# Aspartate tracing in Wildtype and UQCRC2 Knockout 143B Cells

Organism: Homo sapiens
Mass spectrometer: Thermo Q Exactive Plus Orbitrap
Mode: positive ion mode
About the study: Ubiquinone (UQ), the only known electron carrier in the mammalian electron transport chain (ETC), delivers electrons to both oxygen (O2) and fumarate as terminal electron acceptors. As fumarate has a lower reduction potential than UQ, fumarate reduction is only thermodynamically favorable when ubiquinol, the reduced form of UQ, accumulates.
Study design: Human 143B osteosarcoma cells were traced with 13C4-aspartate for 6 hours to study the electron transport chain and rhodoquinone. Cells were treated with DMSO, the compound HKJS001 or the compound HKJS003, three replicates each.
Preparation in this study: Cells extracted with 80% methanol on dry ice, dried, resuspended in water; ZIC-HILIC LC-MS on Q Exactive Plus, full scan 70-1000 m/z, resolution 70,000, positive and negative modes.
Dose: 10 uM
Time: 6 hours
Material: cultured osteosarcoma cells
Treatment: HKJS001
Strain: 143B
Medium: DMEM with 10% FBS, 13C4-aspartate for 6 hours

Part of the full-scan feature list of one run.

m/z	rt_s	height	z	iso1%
128.071	426	5.7e5	1	7
88.076	428	7.6e6	-	-
162.112	429	1.4e7	1	9
160.133	432	4.2e5	1	9
146.117	433	2.6e6	1	8
119.086	433	4.0e5	-	-
171.149	435	7.5e6	-	-
198.089	436	4.9e5	1	9
144.102	436	3.0e5	-	-
175.108	438	4.5e5	1	9
156.990	438	2.8e5	-	-
115.964	439	2.5e5	-	-
119.086	441	3.6e5	-	-
173.092	442	6.4e5	1	9
166.053	444	8.0e5	1	6
74.097	445	7.5e6	-	-
74.097	448	8.0e6	-	-
118.086	448	1.5e6	-	-
104.071	448	6.5e5	-	-
88.076	454	7.8e6	-	-
100.112	454	1.8e6	-	-
247.057	454	3.0e5	-	-
123.055	455	2.9e6	-	-
114.091	455	6.5e5	-	-
158.154	455	5.5e5	1	12
119.086	455	4.1e5	-	-
118.086	457	1.4e6	-	-
157.079	458	3.3e5	-	-
88.076	463	8.2e6	-	-
171.149	463	7.4e6	-	-
123.040	463	8.3e5	1	13
205.068	463	6.2e5	1	7
171.149	470	7.2e6	-	-
106.086	470	3.4e5	-	-
104.107	471	2.9e6	-	-
74.061	471	1.3e6	-	-
349.117	471	2.7e5	-	-
491.179	473	2.9e5	-	-
102.055	474	3.9e6	-	-
215.154	474	1.5e6	-	-
132.077	474	1.2e6	-	-
120.066	476	1.6e7	-	-
280.091	476	4.8e6	1	9
296.065	476	1.6e6	1	12
98.984	476	1.6e6	-	-
440.060	476	3.8e5	-	-
336.087	477	5.4e6	1	9
362.083	477	2.0e6	1	13
269.094	477	1.2e6	-	-
469.197	477	8.5e5	1	18
537.194	477	5.8e5	1	18
251.123	477	5.4e5	-	-
258.083	477	4.8e5	-	-
283.109	477	3.1e5	-	-
258.098	479	2.3e6	-	-
258.087	479	6.5e5	-	-
397.645	479	4.0e5	2	49
257.975	479	3.6e5	-	-
515.212	480	2.4e6	1	21
284.106	480	1.1e6	1	12
262.102	480	6.3e5	2	19
399.136	480	3.9e5	1	26
258.110	481	4.4e8	1	9
104.107	481	1.6e7	1	6
74.061	481	6.1e6	1	3
184.073	481	4.1e6	1	5
98.984	481	1.8e6	-	-
259.107	481	1.3e6	-	-
125.000	481	1.3e6	-	-
86.097	481	5.8e5	-	-
269.595	481	3.0e5	-	-
385.153	481	3.0e5	-	-
240.099	481	2.7e5	-	-
120.066	483	2.1e7	1	5
102.055	483	5.8e6	1	6
132.065	483	2.1e6	-	-
90.055	483	1.2e6	-	-
361.086	483	5.1e5	-	-
405.208	484	4.3e5	-	-
258.136	484	4.2e5	-	-
171.149	486	7.0e6	-	-
132.066	486	5.1e6	1	6
156.077	486	4.4e6	-	-
110.071	486	1.8e6	1	8
258.243	486	3.0e5	-	-
164.029	487	2.8e5	-	-
84.045	489	9.5e5	-	-
114.066	489	8.8e5	-	-
132.077	490	1.1e8	1	0
147.076	490	8.8e6	-	-
133.080	490	5.1e6	1	2
90.055	490	4.2e6	1	4
72.081	490	7.8e5	-	-
86.060	490	7.5e5	-	-
309.128	490	7.0e5	1	13
332.561	490	5.4e5	-	-
686.097	490	3.5e5	-	-
170.057	491	9.6e6	1	5
348.070	491	9.4e5	1	13
215.154	491	8.9e5	1	17
248.035	491	5.5e5	-	-
185.110	491	3.2e5	-	-
542.067	491	2.8e5	-	-
156.077	493	5.8e6	1	13
133.074	493	1.2e6	1	6
132.083	493	3.1e5	-	-
136.062	493	2.8e5	-	-
129.066	494	2.0e6	1	5
343.164	494	6.0e5	-	-
83.061	494	5.7e5	-	-
230.095	494	3.5e5	-	-
147.076	496	1.3e8	-	-
171.149	496	7.3e6	-	-
131.053	496	5.5e6	-	-
191.040	496	3.0e5	-	-
664.115	497	3.4e6	1	25
84.045	499	4.2e7	1	6
151.047	499	7.9e5	-	-
315.114	499	7.4e5	1	22
185.032	500	5.1e5	-	-
147.065	500	3.3e5	-	-
130.098	500	3.2e5	-	-
147.134	500	2.8e5	-	-
130.040	500	2.7e5	-	-
171.149	502	7.2e6	-	-
148.073	502	1.7e6	1	7
130.044	502	1.7e6	-	-
80.050	502	4.8e5	-	-
169.058	503	3.2e6	-	-
152.031	503	5.3e5	-	-
112.039	503	3.8e5	-	-
130.001	503	2.8e5	-	-
147.017	503	2.6e5	-	-
84.045	504	5.1e7	1	5
349.064	504	2.8e5	-	-
147.076	506	2.3e8	1	6
130.050	506	2.2e8	1	6
101.071	506	5.6e6	1	5
85.048	506	2.5e6	1	7
126.022	506	1.8e6	-	-
131.047	506	7.7e5	1	12
85.029	506	4.5e5	-	-
294.060	506	3.5e5	-	-
293.145	506	3.4e5	-	-
156.077	507	5.2e6	-	-
171.076	507	1.0e6	-	-
79.042	507	3.8e5	-	-
358.163	507	3.1e5	-	-
147.069	509	6.2e5	-	-
110.027	509	5.3e5	-	-
130.065	509	3.5e5	-	-
147.095	509	3.5e5	-	-
365.105	509	3.2e5	-	-
147.088	509	3.2e5	-	-
147.057	509	2.9e5	-	-
74.097	510	7.9e6	-	-
110.071	510	2.2e6	-	-
147.071	510	1.6e6	-	-
130.046	510	1.5e6	-	-
118.086	510	1.2e6	-	-
130.036	510	2.5e5	-	-
131.053	512	1.0e7	-	-
361.182	512	5.9e5	1	13
112.112	512	3.5e5	-	-
92.037	512	2.7e5	-	-
88.076	513	7.8e6	-	-
100.112	513	1.5e6	-	-
146.165	513	1.3e6	1	10
171.149	514	7.5e6	-	-
126.022	514	6.1e6	1	3
330.072	514	1.2e6	1	11
172.060	514	8.8e5	-	-
90.055	514	7.6e5	-	-
190.071	516	2.1e6	1	10
118.086	516	1.3e6	-	-
119.086	516	4.8e5	-	-
346.046	516	3.4e5	-	-
250.093	516	2.9e5	-	-
74.097	517	7.1e6	-	-
399.144	517	3.0e6	1	15
86.097	517	1.1e6	-	-
215.154	517	1.0e6	-	-
155.154	517	8.7e5	-	-
90.055	517	8.6e5	-	-
416.373	517	4.9e5	1	24
615.173	517	2.7e5	-	-
162.022	517	2.6e5	-	-
98.984	520	2.7e6	-	-
179.048	520	1.1e6	-	-
311.100	520	6.4e5	-	-
308.090	522	3.5e7	1	11
74.097	522	7.3e6	-	-
104.107	522	1.4e6	-	-
491.156	522	1.3e6	1	21
233.059	522	5.2e5	-	-
513.139	522	3.9e5	-	-
144.982	523	7.3e5	-	-
184.108	523	2.6e5	-	-
582.209	524	3.7e5	-	-
184.084	526	1.8e6	-	-
